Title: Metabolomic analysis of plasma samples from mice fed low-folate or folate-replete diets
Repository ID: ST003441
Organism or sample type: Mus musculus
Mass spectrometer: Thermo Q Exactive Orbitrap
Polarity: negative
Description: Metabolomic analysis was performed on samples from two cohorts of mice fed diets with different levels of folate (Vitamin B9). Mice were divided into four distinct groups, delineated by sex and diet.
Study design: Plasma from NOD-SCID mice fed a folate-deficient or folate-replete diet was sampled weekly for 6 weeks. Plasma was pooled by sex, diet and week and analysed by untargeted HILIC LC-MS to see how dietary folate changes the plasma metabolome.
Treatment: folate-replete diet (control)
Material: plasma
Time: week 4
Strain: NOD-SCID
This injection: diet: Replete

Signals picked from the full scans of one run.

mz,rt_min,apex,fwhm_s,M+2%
174.102,14.14,1.3e5,20,-
531.337,14.14,8.8e4,12,-
485.027,14.14,3.6e4,19,-
235.079,14.16,2.1e5,34,-
347.217,14.16,1.9e5,14,-
370.203,14.16,1.0e5,17,-
173.097,14.16,7.5e4,18,-
522.332,14.16,4.4e4,12,-
295.034,14.16,4.3e4,28,-
401.189,14.16,3.8e4,16,-
369.188,14.16,3.6e4,18,-
138.094,14.18,3.8e5,19,-
379.207,14.18,2.2e5,18,-
205.095,14.18,1.2e5,25,-
213.085,14.18,6.9e4,25,-
182.110,14.18,6.9e4,19,-
173.113,14.18,6.7e4,22,-
187.071,14.18,5.4e4,28,-
355.056,14.18,4.1e4,23,-
123.947,14.18,4.1e4,13,-
165.089,14.18,3.6e4,18,-
229.062,14.20,7.6e4,25,-
179.064,14.20,3.5e4,22,-
173.046,14.20,3.4e4,23,-
121.030,14.22,2.8e5,22,-
245.088,14.28,3.5e4,29,-
114.936,14.43,8.3e4,5,-
80.965,14.47,2.5e5,6,-
887.313,14.51,1.0e5,20,-
187.121,14.55,3.5e4,22,-
121.030,14.57,2.6e5,12,-
80.965,14.57,2.5e5,16,-
78.959,14.59,6.0e4,9,-
632.176,14.71,5.8e4,50,-
78.959,14.75,5.1e4,7,-
196.929,14.79,3.5e4,101,-
121.030,14.81,2.8e5,60,-
78.959,14.87,5.2e4,5,-
95.980,14.89,1.7e5,23,-
74.994,14.89,4.3e4,247,-
114.936,14.96,7.2e4,39,-
125.900,14.98,4.1e4,26,-
116.929,15.02,2.5e5,92,-
134.961,15.02,4.0e4,165,-
95.980,15.08,1.7e5,13,-
112.937,15.20,1.9e5,4,-
140.966,15.26,5.3e4,197,-
125.900,15.26,3.9e4,15,-
80.965,15.28,2.5e5,79,-
114.933,15.30,5.7e4,10,-
398.874,15.40,3.4e4,111,-
257.925,15.44,5.3e4,173,-
276.932,15.49,8.5e4,182,-
809.261,15.53,2.3e5,18,-
194.940,15.53,1.1e5,191,-
820.251,15.53,3.6e4,17,-
539.169,15.55,6.0e4,21,-
259.921,15.57,3.8e4,177,-
358.882,15.67,7.2e4,167,-
121.030,15.71,2.4e5,5,-
336.899,15.75,1.6e5,148,-
282.856,15.75,9.1e4,19,-
406.904,15.77,1.9e5,117,-
335.903,15.77,4.2e4,112,-
194.906,15.79,3.0e5,163,-
260.874,15.79,2.4e5,19,-
254.982,15.79,7.2e4,13,-
118.942,15.79,4.5e4,17,-
396.866,15.79,3.9e4,33,-
370.870,15.79,3.9e4,73,-
292.892,15.81,1.9e5,122,-
94.993,15.81,1.2e5,147,-
158.926,15.81,9.2e4,18,-
484.881,15.81,5.0e4,30,-
78.959,15.85,5.8e4,10,-
340.841,15.85,5.2e4,13,-
318.859,15.87,1.4e5,16,-
272.884,15.87,5.6e4,145,-
298.914,15.91,9.8e4,193,-
121.030,15.93,2.6e5,26,-
195.906,15.93,5.1e4,160,-
95.980,16.01,1.7e5,49,-
125.900,16.03,9.0e4,46,-
174.963,16.13,4.2e4,120,-
116.929,16.15,1.7e5,97,-
310.903,16.15,1.2e5,119,-
206.047,16.15,7.4e4,212,-
114.936,16.15,6.3e4,52,-
94.993,16.18,1.3e5,7,-
250.948,16.20,1.1e5,188,-
280.904,16.20,7.1e4,186,-
95.980,16.24,1.8e5,51,-
121.030,16.26,2.6e5,11,-
139.007,16.26,1.5e5,89,-
90.972,16.30,1.3e5,318,-
78.959,16.30,3.7e4,6,-
80.965,16.36,2.4e5,22,-
234.922,16.38,6.8e4,130,-
293.892,16.38,4.2e4,110,-
121.030,16.40,2.5e5,16,-
220.937,16.44,6.9e4,197,-
114.936,16.46,5.5e4,6,-
194.869,16.46,5.3e4,141,-
78.959,16.50,3.9e4,15,-
173.958,16.54,2.5e5,158,-
208.935,16.56,6.3e4,107,-
121.030,16.64,2.4e5,12,-
328.926,16.64,1.7e5,188,-
114.936,16.66,6.3e4,28,-
94.993,16.68,1.5e5,38,-
174.955,16.74,1.7e5,140,-
197.959,16.76,4.4e4,201,-
233.925,16.78,1.1e5,133,-
392.865,16.78,6.0e4,152,-
121.030,16.84,2.4e5,6,-
314.887,16.84,9.7e4,184,-
156.944,16.86,1.5e5,189,-
78.959,16.86,3.8e4,60,-
155.947,16.93,1.3e5,144,-
196.867,16.93,4.5e4,140,-
380.864,16.93,3.5e4,182,-
154.960,17.01,7.3e4,179,-
121.030,17.05,2.4e5,16,-
80.965,17.05,2.3e5,30,-
234.933,17.07,3.4e4,189,-
414.846,17.09,5.1e4,113,-
170.997,17.11,1.4e5,142,-
180.959,17.17,1.1e5,183,-
320.897,17.21,7.0e4,188,-
156.956,17.23,6.8e4,188,-
94.993,17.27,1.7e5,28,-
121.030,17.31,2.4e5,13,-
354.880,17.31,4.4e4,80,-
254.920,17.39,7.7e4,114,-
121.030,17.45,2.4e5,13,-
116.960,17.45,4.1e4,207,-
172.971,17.47,7.5e4,150,-
114.936,17.47,5.7e4,34,-
204.914,17.49,1.3e5,112,-
222.916,17.49,1.1e5,180,-
178.935,17.49,4.2e4,75,-
336.869,17.49,4.2e4,108,-
436.829,17.51,4.1e4,74,-
138.942,17.51,3.6e4,191,-
94.993,17.57,1.8e5,16,-
244.906,17.57,1.3e5,51,-
262.908,17.57,6.8e4,73,-
312.903,17.57,3.9e4,23,-
310.878,17.59,1.0e5,29,-
246.930,17.59,9.7e4,75,-
312.012,17.59,7.0e4,69,-
328.880,17.59,5.2e4,27,-
376.862,17.59,5.1e4,43,-
194.953,17.59,3.4e4,91,-
377.984,17.61,5.8e4,30,-
224.916,17.61,4.4e4,119,-
169.099,17.63,1.0e5,203,-
350.871,17.63,8.5e4,12,-
394.852,17.63,4.6e4,11,-
417.977,17.63,3.9e4,15,-
352.895,17.63,3.5e4,7,-
416.843,17.66,6.9e4,10,-
434.858,17.66,6.4e4,7,-
540.821,17.66,6.1e4,10,-
456.835,17.66,4.6e4,8,-
291.896,17.66,4.0e4,12,-
418.867,17.66,3.9e4,7,-
384.877,17.68,1.4e5,7,-
417.863,17.68,6.6e4,8,-
351.891,17.68,5.5e4,6,-
397.860,17.68,5.0e4,6,-
375.870,17.68,4.9e4,10,-
408.856,17.68,4.8e4,7,-
450.843,17.68,4.8e4,6,-
344.878,17.68,4.7e4,6,-
646.787,17.68,4.6e4,10,-
336.890,17.68,4.4e4,8,-
523.821,17.68,4.3e4,6,-
356.886,17.68,4.1e4,5,-
364.875,17.68,3.8e4,7,-
474.849,17.68,3.5e4,7,-
640.784,17.70,6.0e4,6,-
799.731,17.70,5.2e4,7,-
373.887,17.70,5.1e4,6,-
495.836,17.70,3.7e4,7,-
515.833,17.70,3.5e4,6,-
123.902,17.72,3.4e5,138,-
80.965,17.72,2.6e5,103,-
125.900,17.72,1.2e5,101,-
788.743,17.72,4.7e4,6,-
735.756,17.72,4.4e4,6,-
726.751,17.72,3.8e4,5,-
127.898,17.74,5.9e4,47,-
134.986,17.74,3.9e4,5,-
114.936,17.75,6.8e4,14,-
878.713,17.75,5.6e4,5,-
790.077,17.75,5.3e4,5,-
895.374,17.77,2.0e5,13,-
873.384,17.77,1.6e5,8,-
895.707,17.77,8.3e4,6,-
